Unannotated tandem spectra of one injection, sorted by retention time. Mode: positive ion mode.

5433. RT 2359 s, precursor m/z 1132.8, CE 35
mz,intensity
1043.5,5
1101.4,100
1102.5,5

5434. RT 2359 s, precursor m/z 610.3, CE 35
mz,intensity
174.2,3
195.2,17
224.2,3
236.3,9
348.2,2
365.2,14
366.3,5
368.2,10
380.2,3
395.3,4
396.5,9
397.3,94
398.3,24
399.3,4
434.3,2
436.2,14
437.3,3
448.3,100
449.3,23
450.4,4
577.3,22
578.3,9
579.4,2
591.6,3
592.4,3
593.3,2

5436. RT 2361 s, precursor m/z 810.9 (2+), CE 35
mz,intensity
308.3,7
538.1,4
666.1,26
667.0,10
671.3,7
679.4,6
680.1,100
681.0,28
682.7,3
714.4,3
722.6,31
723.7,5
727.6,8
728.6,3
736.4,100
737.1,97
738.1,12
780.6,3
787.9,19
788.7,19
793.2,9
793.8,10
794.6,3
994.5,8
995.5,3
1065.6,14
1066.6,8
1067.4,4
1164.0,4
1164.6,28
1165.5,15
1166.6,8
1221.6,19
1222.7,10
1223.6,3
1358.6,4

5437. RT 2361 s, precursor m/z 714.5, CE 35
mz,intensity
534.5,4
573.5,100
574.5,33
600.8,4
601.6,5
602.6,5
696.3,28

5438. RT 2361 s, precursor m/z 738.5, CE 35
mz,intensity
595.5,6
596.8,5
597.5,100
598.5,44

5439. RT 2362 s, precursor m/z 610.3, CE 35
mz,intensity
174.1,2
192.3,2
195.1,16
196.2,3
201.1,2
224.1,3
236.2,6
237.1,2
336.3,3
365.2,14
366.4,3
368.3,9
369.2,2
380.4,2
395.4,4
397.2,100
398.3,23
399.3,3
434.2,3
436.1,13
437.2,4
448.3,95
449.3,23
450.2,4
577.3,24
578.3,8
579.3,3
592.4,6

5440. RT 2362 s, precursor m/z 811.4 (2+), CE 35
mz,intensity
308.3,7
421.4,5
439.2,4
456.3,4
538.2,4
555.3,3
665.9,19
666.6,20
671.3,3
672.2,3
679.9,59
680.5,51
681.4,11
682.6,4
722.5,13
723.2,12
727.7,9
728.8,3
736.4,94
737.1,100
738.0,11
788.2,28
789.0,5
792.7,4
793.5,18
794.5,2
994.5,9
995.6,7
1065.6,15
1066.6,7
1164.6,32
1165.6,19
1166.6,8
1221.6,13
1222.6,12
1223.6,3

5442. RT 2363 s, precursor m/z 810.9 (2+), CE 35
mz,intensity
308.3,3
421.5,3
456.2,3
538.6,5
555.4,3
626.5,3
666.1,34
667.1,5
679.8,62
680.5,70
681.5,5
714.2,2
722.3,17
723.1,18
727.7,11
728.5,4
736.4,97
737.1,100
738.1,7
788.2,26
789.0,7
793.1,12
794.1,10
795.2,3
994.5,9
1065.5,17
1066.6,9
1137.6,3
1164.5,36
1165.6,22
1166.6,8
1221.5,16
1222.6,13
1223.7,5
1358.8,3
1359.8,3

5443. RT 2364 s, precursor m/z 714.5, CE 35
mz,intensity
534.6,4
573.5,100
574.5,36
601.6,6
602.5,2
696.5,31

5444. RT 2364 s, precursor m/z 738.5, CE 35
mz,intensity
595.5,4
597.5,100
598.6,37

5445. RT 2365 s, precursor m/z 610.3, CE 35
mz,intensity
174.2,2
195.2,17
196.3,2
236.2,9
237.1,2
365.4,15
366.4,4
368.2,11
369.3,4
380.2,2
395.5,3
396.5,11
397.3,100
398.3,28
399.4,4
434.4,4
436.3,15
437.3,3
448.3,89
449.3,27
450.3,4
577.3,23
578.4,9
591.4,3
592.4,2

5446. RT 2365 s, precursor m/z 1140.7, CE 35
mz,intensity
914.5,3
1010.6,4
1011.8,3
1053.7,2
1054.8,3
1081.6,100
1082.6,68
1083.7,21
1084.7,5
1111.7,3
1121.6,32
1122.6,25
1123.7,10
1124.8,2

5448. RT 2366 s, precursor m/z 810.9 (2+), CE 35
mz,intensity
308.3,3
665.8,11
666.6,9
667.5,2
671.1,4
680.1,69
681.1,18
722.4,8
723.1,12
727.7,4
736.7,100
737.5,22
787.9,12
788.6,13
793.3,8
794.0,5
994.5,5
995.5,3
1065.6,9
1066.6,5
1164.5,21
1165.6,15
1166.6,5
1221.6,9
1222.6,6

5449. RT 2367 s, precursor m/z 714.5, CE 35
mz,intensity
534.3,5
573.5,100
574.6,38
601.6,10
602.5,3
696.3,28

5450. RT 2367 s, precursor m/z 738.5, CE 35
mz,intensity
595.5,5
597.4,100
598.6,41

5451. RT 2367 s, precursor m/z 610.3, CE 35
mz,intensity
192.1,2
195.2,14
224.2,4
236.2,7
322.3,2
337.4,3
365.3,14
366.3,3
367.4,2
368.2,7
380.3,3
395.5,3
397.2,100
398.4,20
399.3,3
434.3,3
436.1,11
437.2,3
448.3,88
449.3,17
450.3,3
577.3,21
578.3,5
591.4,2
592.4,3
593.4,2

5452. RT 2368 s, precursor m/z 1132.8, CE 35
mz,intensity
1043.5,5
1101.4,100
1102.5,5

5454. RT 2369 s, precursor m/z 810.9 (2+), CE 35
mz,intensity
308.3,4
421.3,4
439.2,3
538.2,2
658.1,2
665.9,17
666.7,21
671.4,3
679.5,3
680.2,100
681.1,21
682.2,3
713.7,3
722.5,23
723.2,22
724.1,3
727.9,13
736.3,79
737.1,93
738.0,7
788.0,20
789.0,15
792.9,6
793.6,22
994.5,7
995.5,5
1065.5,11
1066.6,8
1136.7,3
1164.6,34
1165.6,24
1166.6,7
1181.5,3
1221.6,15
1222.7,9
1223.6,4

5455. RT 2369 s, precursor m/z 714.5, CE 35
mz,intensity
534.6,6
573.5,100
574.6,34
600.7,2
601.5,8
602.7,3
696.4,24

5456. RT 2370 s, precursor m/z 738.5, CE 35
mz,intensity
595.5,6
597.5,100
598.6,37

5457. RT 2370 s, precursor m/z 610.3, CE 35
mz,intensity
195.2,14
224.2,3
236.2,11
237.2,2
365.3,13
366.3,2
368.3,9
380.3,4
395.2,2
396.3,8
397.3,100
398.4,22
399.4,5
413.4,3
434.3,2
436.2,15
437.3,4
448.3,99
449.3,22
450.3,4
577.4,28
578.3,7
591.3,2
592.5,3

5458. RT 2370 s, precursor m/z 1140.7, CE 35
mz,intensity
1010.6,6
1011.7,3
1053.9,2
1054.6,3
1081.6,100
1082.6,55
1083.6,17
1084.7,10
1111.8,3
1112.7,2
1121.7,42
1122.6,23
1123.6,9

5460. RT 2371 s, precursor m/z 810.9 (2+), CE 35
mz,intensity
308.2,2
538.5,3
665.9,10
666.6,11
679.8,32
680.6,36
681.7,3
722.5,9
723.1,6
727.7,3
728.5,2
736.6,100
737.6,19
788.1,12
789.0,5
793.3,5
794.1,3
994.5,5
995.4,2
1065.6,12
1066.6,4
1164.6,18
1165.6,14
1166.6,4
1221.6,6
1222.6,5
1223.7,2

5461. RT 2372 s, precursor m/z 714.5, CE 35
mz,intensity
534.6,3
573.5,100
574.5,38
600.8,2
601.5,13
602.5,3
696.5,23

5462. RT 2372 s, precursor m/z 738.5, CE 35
mz,intensity
595.6,5
597.5,100
598.5,30

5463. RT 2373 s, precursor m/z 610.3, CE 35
mz,intensity
174.2,2
195.2,16
224.2,3
236.2,9
336.3,3
354.2,3
365.2,15
366.3,6
367.7,2
368.4,9
369.3,3
380.4,3
395.4,4
396.5,7
397.3,100
398.3,26
399.4,3
413.3,3
434.2,3
436.2,15
437.3,4
448.2,98
449.2,20
450.3,3
577.3,29
578.4,9
579.4,2
591.4,3
592.3,4
593.1,2

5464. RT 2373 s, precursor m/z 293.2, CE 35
mz,intensity
275.2,100
276.3,3

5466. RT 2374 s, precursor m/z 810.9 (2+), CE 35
mz,intensity
308.3,4
666.0,17
667.1,5
671.8,3
680.1,64
681.0,11
722.4,12
723.0,7
727.6,4
736.6,100
737.5,16
738.2,5
787.9,13
788.6,8
789.3,5
793.2,7
794.2,5
994.5,6
995.6,4
1065.5,9
1066.6,5
1164.5,22
1165.5,11
1166.6,6
1221.6,9
1222.7,6

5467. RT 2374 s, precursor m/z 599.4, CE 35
mz,intensity
181.2,4
183.2,4
189.2,4
197.3,6
203.2,12
207.2,7
209.3,7
211.2,8
221.1,100
222.2,13
227.4,4
247.2,10
261.3,6
263.3,4
275.3,5
281.2,4
299.2,20
301.3,5
327.3,4
347.3,3
365.3,10
373.4,7
391.3,23
392.5,11
419.5,12
427.4,26
428.4,6
441.5,5
453.6,9
507.4,34
508.4,7
525.3,4
543.4,4
563.4,4
581.4,25
582.6,15

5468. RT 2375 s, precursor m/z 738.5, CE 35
mz,intensity
595.3,7
597.5,100
598.6,39

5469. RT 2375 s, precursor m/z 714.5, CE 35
mz,intensity
534.6,7
573.4,100
574.5,36
600.5,3
601.5,8
602.5,4
696.3,27

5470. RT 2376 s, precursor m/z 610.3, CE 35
mz,intensity
174.2,4
192.2,2
195.2,17
196.2,2
224.2,3
236.3,6
337.3,2
364.6,2
365.3,14
366.4,4
367.7,2
368.3,10
369.3,3
380.3,2
395.5,4
396.6,13
397.3,93
398.3,25
399.4,3
434.3,3
436.2,12
448.2,100
449.3,27
450.3,5
577.4,26
578.4,8
579.5,2
592.0,5
593.0,2

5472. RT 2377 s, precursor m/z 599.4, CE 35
mz,intensity
181.2,5
182.6,5
185.2,5
203.2,14
207.3,8
209.1,5
211.1,6
221.2,100
222.2,9
235.3,3
247.3,10
261.3,5
263.4,4
281.3,5
287.2,4
299.2,17
301.3,5
363.4,4
365.3,4
373.3,3
391.4,25
392.4,7
413.4,3
419.3,11
427.4,26
428.3,6
441.3,4
453.5,5
507.3,31
508.4,7
519.5,3
543.5,3
563.5,5
580.1,3
581.5,25
582.6,8

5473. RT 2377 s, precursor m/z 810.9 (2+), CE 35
mz,intensity
626.4,2
666.1,17
667.0,5
680.1,59
681.1,10
722.6,19
723.6,6
727.7,6
728.6,4
736.6,100
737.5,25
780.5,3
788.2,18
793.1,8
793.9,4
994.5,6
1065.5,7
1066.6,6
1164.6,18
1165.7,11
1166.6,3
1221.6,9
1222.5,4
1223.6,2

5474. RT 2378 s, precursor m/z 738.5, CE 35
mz,intensity
595.6,4
597.5,100
598.5,33

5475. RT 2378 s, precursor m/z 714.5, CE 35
mz,intensity
534.5,3
573.5,100
574.5,37
600.7,3
601.5,7
602.6,3
695.7,4
696.4,18

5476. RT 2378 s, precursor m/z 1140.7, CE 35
mz,intensity
1010.7,4
1011.6,4
1053.8,4
1054.6,3
1081.6,100
1082.6,57
1083.6,24
1084.7,7
1111.5,2
1121.7,35
1122.6,21
1123.6,14
1124.7,4

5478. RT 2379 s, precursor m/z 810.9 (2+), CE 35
mz,intensity
308.3,3
666.1,20
667.0,6
680.1,63
681.1,16
722.6,17
723.4,4
727.7,5
736.6,100
737.7,22
787.9,13
788.6,13
792.9,3
793.7,5
994.5,6
1065.5,9
1066.6,5
1164.6,21
1165.6,11
1166.6,4
1221.6,10
1222.7,7

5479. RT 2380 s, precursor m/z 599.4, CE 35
mz,intensity
181.2,6
183.2,6
197.3,5
203.2,17
209.2,7
211.3,10
221.1,100
222.1,6
225.3,5
235.2,6
247.3,21
269.2,5
281.2,7
282.4,5
287.3,4
299.3,19
300.3,5
305.3,6
311.2,7
329.3,4
365.3,11
373.4,8
391.3,39
401.4,5
419.3,12
425.3,5
427.3,37
428.4,7
441.3,5
507.4,26
508.4,11
519.4,5
563.4,6
564.4,6
581.4,31
582.5,6

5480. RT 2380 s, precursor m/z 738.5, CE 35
mz,intensity
595.4,4
597.5,100
598.6,40

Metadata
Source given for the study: Solanum melongena
MS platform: LTQ-FT (Thermo Fisher Scientific)
This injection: organism: Solanum melongena; cultivar: Senryounigou; tissue: peel of fruit
Project: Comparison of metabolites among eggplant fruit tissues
